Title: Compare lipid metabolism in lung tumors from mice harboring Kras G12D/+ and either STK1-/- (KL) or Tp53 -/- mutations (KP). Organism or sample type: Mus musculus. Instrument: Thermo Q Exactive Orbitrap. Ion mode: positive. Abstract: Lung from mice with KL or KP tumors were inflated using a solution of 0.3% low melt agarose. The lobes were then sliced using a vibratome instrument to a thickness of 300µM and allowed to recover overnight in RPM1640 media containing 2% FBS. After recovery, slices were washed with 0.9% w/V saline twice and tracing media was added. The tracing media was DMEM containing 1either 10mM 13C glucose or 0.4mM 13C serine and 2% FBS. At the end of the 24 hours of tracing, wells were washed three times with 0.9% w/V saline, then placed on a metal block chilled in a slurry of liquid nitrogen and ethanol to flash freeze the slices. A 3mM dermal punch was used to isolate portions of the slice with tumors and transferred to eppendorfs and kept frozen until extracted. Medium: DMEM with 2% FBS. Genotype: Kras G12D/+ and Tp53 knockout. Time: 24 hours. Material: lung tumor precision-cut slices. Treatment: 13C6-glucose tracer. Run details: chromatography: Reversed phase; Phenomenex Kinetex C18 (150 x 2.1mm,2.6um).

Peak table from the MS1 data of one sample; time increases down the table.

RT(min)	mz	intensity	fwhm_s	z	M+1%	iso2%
12.18	730.538	1.8e6	5	-	-	-
12.18	1551.153	8.0e5	3	-	-	-
12.18	1510.163	1.6e6	7	1	91	-
12.18	694.529	9.8e5	4	-	-	-
12.18	777.619	8.3e5	8	-	-	-
12.19	1424.047	5.9e6	4	1	89	47
12.19	583.508	5.3e6	6	-	-	-
12.19	816.589	4.1e6	4	1	45	-
12.19	669.334	3.3e6	4	1	32	-
12.19	1434.090	2.8e6	6	1	100	60
12.19	1535.161	1.1e6	2	-	-	-
12.19	705.590	7.9e5	9	-	-	-
12.19	522.597	5.8e5	5	-	-	-
12.20	746.509	5.6e6	6	-	-	-
12.20	1492.105	3.2e6	5	1	85	-
12.20	862.672	3.0e6	5	-	-	-
12.20	828.783	1.7e6	17	-	-	-
12.21	757.622	5.2e6	7	1	48	-
12.21	707.578	2.9e6	5	1	29	-
12.21	1498.064	1.8e6	5	1	74	-
12.21	1478.075	1.2e6	5	-	-	-
12.21	559.508	1.2e6	5	-	-	-
12.21	822.600	9.8e5	8	-	-	-
12.21	1537.178	8.6e5	3	-	-	-
12.22	1528.164	6.2e6	6	1	106	83
12.22	1501.174	4.2e6	5	-	-	-
12.22	1453.070	2.5e6	6	-	-	-
12.22	1537.135	1.2e6	13	-	-	-
12.22	690.543	9.1e5	17	-	-	-
12.22	1455.112	7.1e5	8	-	-	-
12.22	1517.220	5.9e5	6	-	-	-
12.23	1508.104	2.0e6	6	-	-	-
12.23	786.671	8.6e5	4	-	-	-
12.23	706.515	7.9e5	5	-	-	-
12.23	1515.217	7.2e5	5	-	-	-
12.24	706.575	5.9e6	6	-	-	-
12.24	1507.182	4.3e6	6	1	83	66
12.24	1442.058	2.9e6	5	-	-	-
12.24	783.662	1.9e6	5	-	-	-
12.24	789.681	1.7e6	5	1	50	88
12.24	546.524	1.5e6	5	-	-	-
12.24	1535.122	1.2e6	3	-	-	-
12.24	1538.223	1.2e6	4	1	115	-
12.24	552.562	9.2e5	5	-	-	-
12.24	779.648	4.0e6	6	1	40	48
12.24	1511.124	3.9e6	6	-	-	-
12.24	786.581	3.7e6	8	-	-	-
12.24	1552.166	2.1e6	6	1	87	-
12.24	787.675	1.7e6	7	-	-	-
12.24	1454.075	1.2e6	7	-	-	-
12.24	1519.227	9.9e5	4	-	-	-
12.24	1418.057	8.7e5	4	1	125	102
12.24	759.628	8.5e5	7	-	-	-
12.24	1579.186	7.8e5	8	1	77	-
12.24	773.528	7.6e5	5	-	-	-
12.24	1538.135	7.5e5	5	-	-	-
12.25	1533.199	2.7e6	6	1	76	103
12.25	1509.108	2.0e6	6	-	-	-
12.25	1550.146	8.0e5	6	-	-	-
12.25	1437.072	6.5e5	4	-	-	-
12.26	1513.132	3.7e6	6	1	51	35
12.26	1481.125	3.1e6	5	1	83	45
12.26	1478.115	3.1e6	6	1	109	44
12.26	1476.072	2.2e6	10	1	75	-
12.26	1443.061	2.0e6	7	1	103	-
12.26	785.668	1.6e6	6	-	-	-
12.26	564.535	1.4e6	6	-	-	-
12.26	645.488	1.2e6	9	1	55	-
12.26	1446.075	1.1e6	6	-	-	-
12.26	1500.077	1.0e6	7	-	-	-
12.26	728.571	9.9e5	5	-	-	-
12.26	782.658	9.4e5	8	-	-	-
12.27	1510.121	4.0e6	5	-	-	-
12.27	827.656	1.8e6	13	-	-	-
12.27	713.550	1.7e6	8	1	55	-
12.27	705.552	1.5e6	5	-	-	-
12.27	585.524	1.4e6	5	1	45	-
12.27	788.677	1.3e6	7	-	-	-
12.27	784.665	1.1e6	7	-	-	-
12.27	732.585	1.0e6	4	-	-	-
12.27	580.529	1.0e6	5	-	-	-
12.27	779.569	7.1e5	7	-	-	-
12.28	577.519	2.5e6	6	1	48	-
12.28	1512.127	2.4e6	7	-	-	-
12.28	1468.074	1.4e6	5	1	103	69
12.28	729.575	1.1e6	2	-	-	-
12.29	535.378	8.5e5	10	-	-	-
12.29	659.503	8.1e5	9	-	-	-
12.29	1452.103	8.0e5	3	-	-	-
12.29	820.634	7.7e5	4	-	-	-
12.29	873.764	6.9e5	4	-	-	-
12.30	731.580	3.1e6	7	-	-	-
12.30	688.527	2.4e6	5	1	54	-
12.30	902.808	1.3e6	10	-	-	-
12.30	840.574	1.1e6	9	-	-	-
12.30	522.524	9.9e5	4	-	-	-
12.30	1447.082	9.9e5	6	-	-	-
12.30	671.503	7.3e5	6	-	-	-
12.31	903.811	3.8e6	17	1	64	27
12.31	827.780	3.6e6	14	-	-	-
12.31	1554.182	2.8e6	5	1	87	55
12.31	1509.167	1.1e6	4	-	-	-
12.31	828.659	1.1e6	13	-	-	-
12.31	603.441	9.7e5	9	-	-	-
12.31	804.574	9.3e5	5	-	-	-
12.31	955.834	7.5e5	6	-	-	-
12.31	524.466	7.4e5	4	-	-	-
12.31	556.494	6.7e5	3	-	-	-
12.31	730.575	3.5e6	8	-	-	-
12.31	1471.088	7.1e5	5	-	-	-
12.32	731.692	2.6e6	8	-	-	-
12.32	817.608	2.1e6	7	-	-	-
12.32	1564.214	1.6e6	5	1	55	-
12.32	813.547	9.1e5	5	-	-	-
12.32	799.602	8.3e5	7	-	-	-
12.32	817.701	7.5e5	8	-	-	-
12.32	1539.148	7.4e5	9	-	-	-
12.32	778.565	7.2e5	3	-	-	-
12.32	926.729	6.9e5	4	-	-	-
12.32	591.440	6.3e5	7	-	-	-
12.33	900.801	5.6e6	15	-	-	-
12.33	755.570	5.6e6	5	1	44	14
12.33	771.609	5.5e6	12	-	-	-
12.33	893.833	5.1e6	25	-	-	-
12.33	732.590	2.7e6	7	1	51	-
12.33	806.641	1.5e6	6	-	-	-
12.33	1552.129	1.1e6	5	1	117	-
12.33	906.791	1.1e6	13	-	-	-
12.33	521.457	1.0e6	6	-	-	-
12.33	1516.145	8.4e5	8	-	-	-
12.33	577.425	7.8e5	9	-	-	-
12.34	802.626	2.3e6	5	-	-	-
12.34	1594.180	1.8e6	5	1	110	-
12.34	824.770	1.7e6	15	-	-	-
12.34	1568.163	1.4e6	4	1	88	-
12.34	856.582	1.1e6	6	1	66	-
12.34	605.550	8.3e5	15	-	-	-
12.34	854.677	6.1e5	4	-	-	-
12.35	745.621	4.8e6	5	1	42	-
12.35	1549.187	2.8e6	9	1	92	52
12.35	813.770	2.0e6	10	1	43	-
12.35	1563.208	1.3e6	5	-	-	-
12.35	829.786	8.1e5	12	-	-	-
12.35	1527.117	7.8e5	3	1	119	-
12.35	895.758	7.7e5	6	-	-	-
12.35	1627.151	7.1e5	2	-	-	-
12.35	841.701	7.0e5	11	-	-	-
12.35	978.848	6.2e5	5	-	-	-
12.36	762.544	5.6e6	6	1	52	-
12.36	767.686	3.7e6	12	-	-	-
12.36	1546.175	2.8e6	9	1	128	104
12.36	1570.177	2.2e6	10	1	152	-
12.36	814.535	2.0e6	6	1	61	-
12.36	849.764	1.9e6	9	-	-	-
12.36	804.593	1.9e6	5	1	61	-
12.36	798.601	1.8e6	6	-	-	-
12.36	764.676	1.8e6	19	-	-	-
12.36	769.692	1.4e6	6	-	-	-
12.36	895.839	1.3e6	8	-	-	-
12.36	732.696	1.2e6	7	-	-	-
12.36	808.775	1.1e6	25	1	68	-
12.36	1516.075	9.5e5	6	1	128	-
12.36	1536.131	9.2e5	11	-	-	-
12.36	801.611	9.0e5	10	-	-	-
12.36	1584.099	8.7e5	3	1	139	-
12.36	551.503	8.7e5	14	-	-	-
12.36	1587.111	8.6e5	3	-	-	-
12.36	1649.213	7.7e5	3	-	-	-
12.36	925.726	6.7e5	6	-	-	-
12.36	743.531	6.3e5	9	-	-	-
12.36	802.587	6.3e5	3	-	-	-
12.37	1544.163	2.2e6	5	1	105	-
12.37	800.559	1.6e6	4	-	-	-
12.37	1518.087	1.6e6	6	1	86	-
12.37	1602.146	1.4e6	6	1	88	65
12.37	651.535	1.3e6	8	1	61	-
12.37	1645.199	1.2e6	3	1	71	99
12.37	630.509	1.2e6	5	-	-	-
12.37	633.519	1.0e6	5	-	-	-
12.37	825.613	9.7e5	5	-	-	-
12.37	754.604	8.0e5	7	-	-	-
12.37	772.697	7.5e5	6	-	-	-
12.37	776.617	6.1e5	5	-	-	-
12.38	1311.851	1.6e6	7	1	58	-
12.38	894.754	1.1e6	12	-	-	-
12.38	1339.875	8.8e5	10	-	-	-
12.38	832.582	3.3e6	7	1	57	-
12.38	1560.097	2.3e6	4	1	85	54
12.38	768.689	2.2e6	11	-	-	-
12.38	1495.091	1.8e6	6	1	59	-
12.38	534.524	1.8e6	5	-	-	-
12.38	744.665	1.4e6	18	-	-	-
12.38	552.535	1.3e6	4	-	-	-
12.38	788.544	1.0e6	27	-	-	-
12.38	1502.116	9.5e5	7	-	-	-
12.38	818.589	8.3e5	19	-	-	-
12.39	1623.205	5.1e6	5	1	84	52
12.39	1620.195	4.5e6	4	1	112	49
12.39	823.645	2.5e6	5	1	65	69
12.39	1614.230	7.0e5	3	-	-	-
12.40	818.627	2.5e6	6	1	75	50
12.40	821.639	2.1e6	5	1	80	-
12.40	1644.196	1.3e6	4	-	-	-
12.40	1492.074	1.1e6	6	1	125	-
12.40	785.612	7.8e5	2	-	-	-
12.41	1596.194	6.8e6	5	1	93	53
12.41	780.591	4.9e6	8	1	52	-
12.41	1578.147	4.4e6	5	1	99	73
12.41	1479.157	2.4e6	6	-	-	-
12.41	791.539	1.9e6	9	-	-	-
12.41	1537.189	1.2e6	7	-	-	-
12.41	860.616	1.1e6	9	1	77	-
12.41	1552.165	1.0e6	5	1	92	-
12.41	806.603	8.1e5	8	-	-	-
12.42	793.623	5.2e6	8	1	65	-
12.42	627.535	4.4e6	8	1	56	19
12.42	798.640	4.2e6	8	-	-	-
12.42	1489.138	2.3e6	12	1	67	-
12.42	776.580	1.6e6	3	1	59	78
12.42	606.509	9.8e5	5	-	-	-
12.42	1503.118	8.8e5	8	-	-	-
12.42	609.519	7.5e5	3	-	-	-
12.42	754.587	7.2e5	6	-	-	-
12.43	1554.146	6.4e6	5	1	87	46
12.43	1557.156	5.7e6	5	1	92	40
12.43	1572.192	4.8e6	7	1	91	67
12.43	1512.098	4.5e6	5	-	-	-
12.43	732.621	3.7e6	5	-	-	-
12.43	731.617	2.5e6	5	-	-	-
12.43	773.614	2.1e6	7	-	-	-
12.43	1442.095	8.2e5	5	1	82	-
12.43	1535.166	7.2e5	3	-	-	-
12.44	1575.204	6.8e6	5	1	67	51
12.44	799.644	4.1e6	9	1	65	77
12.44	1478.153	2.3e6	9	-	-	-
12.44	821.623	1.5e6	15	-	-	-
12.44	1538.196	1.0e6	10	1	73	84
12.44	1605.214	7.9e5	8	-	-	-
12.44	1468.073	7.4e5	5	-	-	-
12.45	790.536	3.6e6	9	-	-	-
12.45	1337.867	2.7e6	10	1	77	-
12.45	1465.134	1.9e6	5	1	79	-
12.45	803.657	1.7e6	7	1	37	56
12.45	1444.074	1.1e6	5	1	99	-
12.45	1444.176	1.1e6	7	1	73	-
12.45	1293.877	1.0e6	7	1	91	-
12.45	630.544	9.9e5	7	-	-	-
12.45	1514.198	8.6e5	10	1	106	90
12.45	818.569	8.0e5	5	-	-	-
12.45	1541.209	6.5e5	5	-	-	-
12.45	1513.101	4.3e6	6	1	71	67
12.45	1462.121	3.6e6	5	1	90	-
12.45	1452.137	3.4e6	7	1	96	61
12.45	603.535	2.6e6	7	-	-	-
12.45	756.591	1.8e6	6	1	56	-
12.45	903.037	1.3e6	5	2	124	-
12.45	1394.096	9.0e5	5	1	82	-
12.45	774.618	8.2e5	6	-	-	-
12.45	1559.211	6.0e5	6	-	-	-
12.45	1469.162	5.8e5	6	1	87	-
12.46	714.544	1.9e6	6	-	-	-
12.46	772.612	1.3e6	6	-	-	-
12.46	830.008	8.5e5	7	2	140	-
12.46	889.642	6.6e5	4	-	-	-
12.47	1510.192	3.6e6	7	1	56	30
12.47	582.509	3.2e6	7	1	33	-
12.47	904.040	1.1e6	3	-	-	-
12.48	811.658	6.1e6	6	-	-	-
12.48	728.560	2.8e6	5	1	35	-
12.48	512.197	1.7e6	9	-	-	-
12.48	808.739	1.4e6	28	-	-	-
12.48	1446.179	1.2e6	4	1	90	-
12.48	1449.190	9.3e5	4	1	47	-
12.48	907.794	8.3e5	23	-	-	-
12.48	604.538	8.3e5	9	-	-	-
12.48	772.697	6.9e5	11	-	-	-
12.48	551.486	6.4e5	5	-	-	-
12.49	585.519	2.4e6	5	1	40	-
12.49	1566.229	9.3e5	6	-	-	-
12.49	778.569	8.6e5	7	-	-	-
12.49	886.632	8.1e5	12	-	-	-
12.49	840.648	6.0e5	4	-	-	-
12.50	894.836	3.0e6	23	1	32	-
12.50	782.605	2.4e6	8	1	59	-
12.50	547.472	2.2e6	5	1	37	-
12.50	1554.188	1.2e6	5	-	-	-
12.50	771.636	1.2e6	5	1	52	63
12.50	799.586	1.0e6	5	-	-	-
12.50	715.547	9.6e5	4	-	-	-
12.50	840.575	8.3e5	12	-	-	-
12.50	747.681	7.4e5	4	-	-	-
12.50	819.592	6.4e5	5	-	-	-
12.50	704.578	6.0e5	6	-	-	-
12.51	537.535	5.2e6	5	1	31	-
12.51	829.678	4.5e6	6	1	53	26
12.51	656.525	2.8e6	5	1	44	-
12.51	1497.200	2.5e6	4	-	-	-
12.51	733.635	2.5e6	6	1	70	77
12.51	732.631	2.1e6	6	-	-	-
12.51	550.482	1.8e6	7	-	-	-
12.51	659.535	1.7e6	4	-	-	-
12.51	737.646	1.6e6	5	-	-	-
12.51	745.671	1.4e6	8	-	-	-
12.51	844.606	1.3e6	26	-	-	-
12.51	743.667	8.8e5	4	-	-	-
12.51	895.758	8.3e5	11	-	-	-
12.51	1568.237	7.8e5	5	-	-	-
12.51	952.824	7.2e5	20	-	-	-
12.52	1455.150	2.0e6	8	1	69	51
12.52	765.680	9.7e5	6	-	-	-
12.52	596.566	8.5e5	6	-	-	-
12.52	741.660	8.2e5	8	-	-	-
12.52	1484.181	7.4e5	7	-	-	-
12.52	741.526	7.1e5	10	-	-	-
12.52	1536.209	6.6e5	8	-	-	-
12.52	970.720	9.6e5	7	-	-	-
12.53	797.579	6.3e6	5	1	39	-
12.53	733.558	4.5e6	10	-	-	-
12.53	778.627	3.0e6	6	-	-	-
12.53	1498.203	2.4e6	5	1	105	99
12.53	678.545	2.4e6	5	1	52	-
12.53	730.541	2.2e6	6	-	-	-
12.53	731.629	2.2e6	6	-	-	-
12.53	730.624	2.0e6	4	-	-	-
12.53	686.200	1.8e6	5	-	-	-
12.53	729.620	1.8e6	5	-	-	-
12.53	726.611	1.6e6	3	-	-	-
12.53	1555.190	1.2e6	6	1	96	81
12.53	887.685	1.0e6	9	1	43	-
12.53	1565.227	9.0e5	4	-	-	-
12.53	739.653	8.0e5	6	-	-	-
12.53	838.692	6.2e5	3	-	-	-
12.54	1465.177	1.8e6	6	-	-	-
12.54	1462.160	1.7e6	5	1	92	-
12.54	764.559	1.7e6	8	1	55	-
12.54	1471.092	1.4e6	6	-	-	-
12.54	1497.107	1.1e6	5	-	-	-
12.54	758.604	1.1e6	11	-	-	-
12.54	1447.091	8.0e5	5	1	56	-
12.54	775.635	6.9e5	2	-	-	-
12.54	1512.139	6.6e5	6	-	-	-
12.54	757.555	6.5e5	9	-	-	-
12.54	1437.106	6.4e5	4	-	-	-
12.55	1420.112	1.4e6	6	1	100	-
12.55	845.610	1.0e6	12	-	-	-
12.55	832.696	8.9e5	6	-	-	-
12.55	1473.103	8.7e5	8	-	-	-
12.55	823.631	8.5e5	5	-	-	-
12.55	884.762	8.4e5	11	-	-	-
12.55	974.818	7.1e5	12	-	-	-
12.56	684.203	4.6e6	4	1	55	-
12.56	1481.168	1.9e6	13	1	77	49
12.56	731.544	1.1e6	5	-	-	-
12.56	1439.120	1.1e6	6	1	102	-
12.56	1491.148	9.6e5	7	-	-	-
12.57	950.817	2.6e6	16	-	-	-
12.57	1464.173	2.4e6	6	-	-	-
12.57	911.825	2.0e6	17	1	33	-
12.57	828.643	1.5e6	6	-	-	-
12.57	694.598	1.4e6	6	1	45	-
12.57	954.830	1.1e6	13	1	53	-
12.57	851.629	8.8e5	6	-	-	-
12.57	1523.218	7.5e5	3	1	132	-
12.57	1436.105	7.5e5	3	-	-	-
12.58	1404.080	5.9e6	4	1	86	41
12.58	632.525	4.4e6	7	1	45	13
12.58	561.524	3.0e6	6	1	43	-
12.58	635.535	2.7e6	10	-	-	-
12.58	1454.096	2.7e6	5	1	101	47
12.58	863.685	2.5e6	5	1	45	-
12.58	1470.089	1.7e6	6	-	-	-
12.58	1466.184	1.3e6	7	1	67	-
12.58	1472.100	1.3e6	7	-	-	-
12.58	1446.129	1.2e6	5	1	90	82
12.58	871.625	9.4e5	16	-	-	-
12.58	1427.067	8.7e5	5	1	109	-
12.58	1488.176	6.7e5	4	-	-	-
12.58	1424.134	6.7e5	4	-	-	-
12.58	809.779	6.0e5	4	-	-	-
12.59	797.653	3.1e6	7	1	47	17
12.59	719.544	1.1e6	8	-	-	-
12.59	1446.085	9.3e5	10	-	-	-
12.59	762.528	6.0e5	10	-	-	-
12.59	1191.811	5.8e5	3	-	-	-
12.59	575.541	5.8e6	5	1	34	-
12.59	615.498	7.9e5	9	-	-	-
12.60	910.822	3.1e6	17	-	-	-
12.60	882.754	2.9e6	15	1	68	-
12.60	951.821	1.9e6	18	-	-	-
12.60	953.827	1.7e6	16	-	-	-
12.60	780.590	7.9e5	3	-	-	-
12.60	580.496	7.0e5	2	-	-	-
12.60	1496.143	6.9e5	4	-	-	-
12.60	1313.867	6.0e5	4	-	-	-
12.60	1498.157	6.0e5	4	-	-	-
12.61	757.637	2.4e6	7	1	43	-
12.61	660.541	1.7e6	7	-	-	-
12.61	1492.201	7.2e5	4	-	-	-
12.62	608.525	5.4e6	7	1	43	12
12.62	611.535	3.8e6	7	1	35	-
